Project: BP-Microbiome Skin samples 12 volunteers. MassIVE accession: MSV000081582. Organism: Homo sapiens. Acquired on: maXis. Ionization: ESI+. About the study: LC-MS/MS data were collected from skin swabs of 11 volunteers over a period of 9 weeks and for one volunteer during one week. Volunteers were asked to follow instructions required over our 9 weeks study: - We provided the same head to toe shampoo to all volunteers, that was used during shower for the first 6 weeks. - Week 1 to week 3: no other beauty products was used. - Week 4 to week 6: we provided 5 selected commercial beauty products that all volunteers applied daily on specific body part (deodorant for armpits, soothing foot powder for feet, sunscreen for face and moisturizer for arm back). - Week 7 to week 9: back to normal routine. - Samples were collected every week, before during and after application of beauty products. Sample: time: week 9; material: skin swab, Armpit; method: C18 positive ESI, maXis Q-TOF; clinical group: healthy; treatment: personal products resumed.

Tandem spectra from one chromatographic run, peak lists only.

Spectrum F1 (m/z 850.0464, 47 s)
142.055(393)
248.911(382)
272.920(364)
317.953(353)
541.971(341)
693.987(330)
807.998(1000)
809.013(330)
846.814(353)
850.042(734)

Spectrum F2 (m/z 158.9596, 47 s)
88.942(600)
94.080(626)
97.970(733)
113.967(827)
114.931(600)
131.972(773)
141.955(1000)
148.016(80)
149.984(653)

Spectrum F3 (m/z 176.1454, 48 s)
111.104(744)
112.109(837)
120.106(1000)
135.948(604)
138.121(651)
140.107(604)
141.093(896)
146.955(640)
158.002(651)
159.973(674)

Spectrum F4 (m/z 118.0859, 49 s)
101.023(150)
118.085(1000)

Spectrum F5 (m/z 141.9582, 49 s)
90.946(949)
125.059(1000)
126.998(542)
127.067(678)

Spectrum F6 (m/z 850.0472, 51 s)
175.984(557)
227.923(295)
236.962(352)
249.906(386)
335.959(301)
656.004(347)
675.972(665)
808.001(1000)
808.986(415)
850.044(352)

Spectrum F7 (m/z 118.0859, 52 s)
84.960(194)
118.087(1000)

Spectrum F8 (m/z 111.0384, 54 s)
87.003(362)
88.026(515)
96.008(493)
97.028(471)
99.013(1000)
108.076(130)

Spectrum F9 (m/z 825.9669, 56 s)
247.933(156)
256.979(236)
359.875(159)
359.913(219)
377.911(186)
417.933(186)
469.908(183)
581.940(176)
693.939(239)
825.960(1000)

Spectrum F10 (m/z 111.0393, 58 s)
87.000(1000)
93.947(189)
97.029(743)
99.017(797)
111.038(757)

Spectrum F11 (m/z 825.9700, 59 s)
166.021(308)
284.882(215)
453.940(245)
459.949(228)
471.925(304)
581.938(236)
582.084(266)
692.758(380)
798.603(228)
825.966(1000)

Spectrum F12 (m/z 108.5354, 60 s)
85.796(149)
87.500(107)
90.950(98)
97.518(140)
98.015(138)
98.511(1000)
106.135(80)

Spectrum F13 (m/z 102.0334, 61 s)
85.030(1000)

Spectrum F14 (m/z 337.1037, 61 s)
95.083(333)
163.058(291)
184.006(418)
208.963(227)
309.275(390)
337.100(1000)

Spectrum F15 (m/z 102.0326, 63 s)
88.018(903)
100.037(1000)

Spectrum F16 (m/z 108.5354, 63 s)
87.005(702)
98.514(1000)
98.772(115)

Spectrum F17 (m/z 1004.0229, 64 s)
88.076(404)
435.956(333)
513.977(262)
635.866(397)
690.090(390)
734.131(340)
803.729(298)
943.990(1000)
945.618(369)
955.922(270)

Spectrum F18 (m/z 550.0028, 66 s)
178.982(536)
206.793(555)
344.834(545)
411.033(455)
411.948(582)
472.940(509)
509.076(509)
516.797(518)
526.983(1000)
527.504(545)

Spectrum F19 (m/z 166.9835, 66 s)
84.960(474)
89.066(474)
138.072(438)
149.048(579)
161.089(438)
166.983(1000)

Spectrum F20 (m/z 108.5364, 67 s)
87.002(245)
97.515(209)
98.513(1000)
100.140(51)

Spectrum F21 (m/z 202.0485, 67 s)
78.094(393)
107.090(269)
137.964(421)
141.955(400)
152.114(352)
159.965(310)
183.973(427)
184.961(338)
185.085(717)
202.049(1000)

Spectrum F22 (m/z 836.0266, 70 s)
149.940(919)
196.218(755)
317.938(775)
320.915(878)
368.983(959)
675.695(939)
675.964(898)
709.007(1000)
807.970(1000)
813.066(837)

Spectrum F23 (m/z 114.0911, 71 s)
92.056(381)
102.017(442)
114.089(1000)

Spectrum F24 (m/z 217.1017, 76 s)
90.976(397)
95.085(405)
126.099(463)
140.998(190)
155.076(529)
182.931(405)
194.950(355)
195.078(504)
204.155(620)
217.104(1000)

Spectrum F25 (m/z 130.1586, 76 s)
75.980(91)
90.946(909)
130.161(1000)

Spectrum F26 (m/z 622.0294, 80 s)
125.032(553)
249.925(395)
267.935(518)
315.134(456)
392.798(351)
422.952(509)
451.099(395)
475.993(430)
508.382(412)
622.033(1000)

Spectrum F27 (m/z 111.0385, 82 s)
88.024(309)
96.008(956)
98.905(794)
99.016(926)
99.029(1000)
99.130(941)
108.020(765)

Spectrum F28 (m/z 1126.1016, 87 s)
187.923(420)
188.074(413)
205.092(1000)
341.932(329)
918.956(350)
922.014(503)
933.445(357)
980.380(378)
998.382(371)
1062.752(357)

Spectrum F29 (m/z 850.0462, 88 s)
123.066(245)
299.923(224)
319.933(232)
451.944(344)
563.959(295)
662.911(253)
675.988(307)
807.996(1000)
808.124(365)
850.043(390)

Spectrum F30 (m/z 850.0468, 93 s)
242.288(291)
260.962(240)
276.971(279)
305.976(452)
338.932(380)
657.023(257)
675.954(324)
675.996(251)
807.998(1000)
847.971(302)

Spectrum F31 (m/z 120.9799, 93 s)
84.959(1000)
88.024(769)
91.056(400)
102.970(954)
105.912(600)

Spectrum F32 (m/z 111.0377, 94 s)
74.978(513)
79.018(731)
87.004(1000)
88.020(872)
96.006(692)
97.024(885)
99.005(705)
100.092(410)

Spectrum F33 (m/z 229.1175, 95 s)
101.109(43)
105.077(435)
126.837(304)
183.116(1000)
184.114(275)
184.983(159)
193.919(304)
207.137(225)

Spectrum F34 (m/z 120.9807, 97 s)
79.016(931)
82.939(103)
88.024(931)
91.028(1000)
102.973(983)

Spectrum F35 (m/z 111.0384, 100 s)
79.016(1000)
82.074(518)
87.003(941)
88.024(835)
91.026(600)
96.008(235)
99.014(977)

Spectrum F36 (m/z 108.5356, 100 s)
86.032(312)
97.515(109)
97.528(267)
98.017(194)
98.512(1000)
102.475(73)

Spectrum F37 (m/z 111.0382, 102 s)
79.020(82)
87.003(200)
88.024(647)
90.965(112)
96.008(159)
97.952(141)
99.013(1000)
109.026(335)

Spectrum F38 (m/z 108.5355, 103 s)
87.003(197)
90.947(172)
97.518(139)
98.238(77)
98.509(1000)
98.545(63)
99.534(134)

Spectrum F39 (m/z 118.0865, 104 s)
98.525(66)
118.086(1000)

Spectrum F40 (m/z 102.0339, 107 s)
79.018(661)
88.020(366)
97.027(1000)

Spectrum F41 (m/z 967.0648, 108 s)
147.007(363)
483.863(299)
496.755(312)
514.726(306)
632.082(433)
796.807(395)
922.016(344)
922.029(1000)
922.170(331)
940.985(439)

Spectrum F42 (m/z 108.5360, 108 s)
90.526(298)
97.510(218)
98.510(1000)
98.972(81)
99.483(95)

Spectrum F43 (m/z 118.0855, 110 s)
98.952(280)
118.085(1000)

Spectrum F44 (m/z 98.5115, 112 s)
78.910(267)
88.022(336)
96.008(1000)

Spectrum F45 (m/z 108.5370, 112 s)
96.008(282)
97.512(218)
98.512(1000)

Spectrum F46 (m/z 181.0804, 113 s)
97.968(1000)
132.963(369)
139.961(208)
141.961(262)
150.959(339)
153.129(220)
157.974(303)
159.969(649)
162.004(315)
168.035(351)

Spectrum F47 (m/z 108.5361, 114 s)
98.513(1000)
99.514(107)

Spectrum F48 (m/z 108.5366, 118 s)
79.189(436)
86.006(215)
87.003(280)
90.956(403)
97.510(97)
98.512(1000)

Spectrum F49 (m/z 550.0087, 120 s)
133.969(459)
299.918(478)
344.931(441)
349.978(504)
421.999(450)
461.101(469)
483.163(522)
526.989(1000)
527.496(450)
547.236(469)

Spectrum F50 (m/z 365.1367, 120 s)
86.095(466)
133.089(230)
207.028(344)
217.063(446)
239.231(284)
245.987(304)
298.004(277)
334.253(263)
347.224(385)
365.132(1000)

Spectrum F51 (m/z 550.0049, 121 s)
229.924(385)
291.068(371)
337.104(518)
340.951(294)
465.989(315)
487.007(371)
526.977(308)
527.012(1000)
537.026(524)
538.497(503)

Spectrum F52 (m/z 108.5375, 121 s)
86.705(338)
89.502(50)
90.471(59)
90.944(230)
98.510(1000)
98.571(68)
98.711(90)
100.311(158)

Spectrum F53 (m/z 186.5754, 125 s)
142.015(448)
151.037(492)
157.055(522)
163.965(440)
165.036(1000)
166.054(492)
166.064(425)
166.085(589)
175.069(425)
178.065(463)

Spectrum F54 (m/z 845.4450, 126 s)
169.058(71)
257.154(113)
275.158(110)
279.124(125)
297.142(1000)
298.146(150)
457.212(82)
571.290(125)
587.255(74)
808.003(73)

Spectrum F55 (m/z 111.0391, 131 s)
87.003(491)
88.008(602)
88.024(652)
91.944(102)
96.008(424)
97.028(500)
99.011(915)
99.014(1000)
105.014(585)

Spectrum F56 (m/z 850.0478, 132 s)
246.919(581)
288.003(468)
352.004(564)
362.373(508)
444.084(573)
469.234(597)
543.949(516)
612.042(500)
808.005(1000)
809.014(629)

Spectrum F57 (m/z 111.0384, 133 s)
87.001(683)
88.018(744)
91.950(659)
97.024(598)
99.015(1000)
105.018(756)

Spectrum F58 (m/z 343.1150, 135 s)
111.083(547)
163.074(1000)
193.045(427)
251.004(427)
268.068(487)
292.987(461)
341.142(470)
341.168(393)
341.227(444)
343.115(667)

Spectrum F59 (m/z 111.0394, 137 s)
97.028(417)
98.511(1000)
107.519(496)
108.371(216)
109.066(201)
109.097(187)
109.240(94)
109.519(482)

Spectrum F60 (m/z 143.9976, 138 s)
80.943(1000)
116.960(375)
119.967(466)
120.022(523)
126.946(739)
